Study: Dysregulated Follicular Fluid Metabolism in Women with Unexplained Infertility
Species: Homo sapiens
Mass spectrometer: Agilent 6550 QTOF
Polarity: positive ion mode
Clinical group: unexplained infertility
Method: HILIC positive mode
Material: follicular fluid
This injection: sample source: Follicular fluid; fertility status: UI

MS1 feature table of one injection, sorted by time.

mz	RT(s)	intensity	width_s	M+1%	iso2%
320.162	202	7.5e3	101	-	-
275.198	202	7.5e3	54	-	-
297.144	202	7.1e3	72	-	-
154.095	202	6.5e3	98	-	-
755.215	202	6.3e3	49	-	-
191.141	202	6.0e3	46	-	-
331.117	202	5.8e3	42	-	-
539.188	202	5.8e3	75	-	-
172.118	202	5.6e3	24	-	-
133.065	202	5.4e3	80	-	-
334.175	202	5.3e3	82	-	-
295.225	202	5.1e3	39	-	-
557.199	202	5.0e3	45	-	-
100.075	202	4.9e3	81	-	-
277.214	202	4.7e3	36	-	-
218.083	202	4.6e3	61	-	-
325.106	202	4.5e3	56	-	-
355.131	202	4.3e3	41	-	-
526.215	202	4.2e3	16	-	-
517.174	202	4.1e3	37	-	-
640.276	202	4.1e3	30	-	-
145.099	202	4.0e3	65	-	-
551.187	202	3.9e3	24	-	-
236.110	202	3.9e3	22	-	-
109.100	202	3.9e3	55	-	-
403.192	202	3.7e3	40	-	-
395.130	202	3.7e3	16	-	-
259.078	202	3.6e3	17	-	-
307.094	202	3.2e3	22	-	-
147.079	202	3.1e3	23	-	-
338.339	206	1.4e4	97	-	-
119.085	206	1.3e4	99	-	-
177.054	206	1.0e4	80	-	-
131.048	206	9.4e3	57	-	-
505.176	206	8.3e3	71	-	-
227.148	206	6.1e3	85	-	-
135.010	206	5.5e3	54	-	-
343.118	206	5.4e3	62	-	-
342.122	206	5.3e3	49	-	-
456.222	206	5.3e3	54	-	-
485.285	206	4.7e3	97	-	-
248.143	206	4.6e3	30	-	-
844.680	206	4.6e3	27	-	-
355.281	206	4.5e3	80	-	-
152.068	206	4.4e3	72	-	-
396.308	206	3.7e3	13	-	-
553.201	206	3.7e3	58	-	-
195.099	206	3.5e3	21	-	-
117.068	206	3.4e3	65	-	-
516.418	206	3.0e3	47	-	-
527.242	209	1.4e4	44	28	-
522.288	209	1.2e4	55	36	-
159.045	209	1.2e4	54	-	-
328.158	209	7.5e3	90	-	-
200.091	209	6.8e3	51	-	-
425.169	209	6.6e3	24	-	-
372.307	209	6.4e3	24	-	-
265.118	209	6.1e3	98	-	-
353.226	209	5.7e3	58	-	-
293.209	209	5.5e3	56	-	-
172.097	209	5.3e3	24	-	-
135.080	209	4.5e3	84	-	-
346.256	209	4.2e3	28	-	-
283.088	209	4.1e3	34	-	-
161.132	209	3.6e3	68	-	-
533.188	209	3.2e3	17	-	-
155.081	209	3.1e3	38	-	-
175.147	209	3.1e3	20	-	-
139.051	209	3.0e3	17	-	-
224.129	209	3.0e3	46	-	-
611.206	212	1.8e4	47	29	-
143.080	212	1.7e4	40	-	-
149.095	212	9.8e3	75	-	-
124.038	212	9.5e3	34	-	-
535.191	212	9.3e3	73	34	42
361.134	212	7.7e3	31	-	-
404.164	212	7.7e3	37	-	-
220.130	212	7.4e3	28	-	-
303.135	212	6.7e3	61	-	-
219.101	212	6.0e3	63	-	-
348.271	212	4.5e3	21	-	-
261.091	212	4.3e3	44	-	-
313.101	212	3.9e3	36	-	-
475.168	212	3.5e3	47	-	-
401.139	212	3.4e3	21	-	-
360.156	212	3.1e3	43	-	-
305.111	212	2.9e3	21	-	-
367.202	216	1.3e4	51	32	-
271.095	216	1.2e4	39	-	-
309.204	216	1.2e4	45	-	-
142.094	216	1.1e4	75	-	-
368.276	216	1.1e4	31	-	-
291.193	216	1.0e4	45	-	-
312.179	216	9.7e3	43	-	-
164.126	216	7.5e3	38	-	-
250.985	216	7.4e3	80	-	-
125.069	216	6.8e3	44	-	-
249.076	216	6.7e3	67	-	-
566.565	216	5.9e3	104	-	-
382.185	216	5.9e3	37	-	-
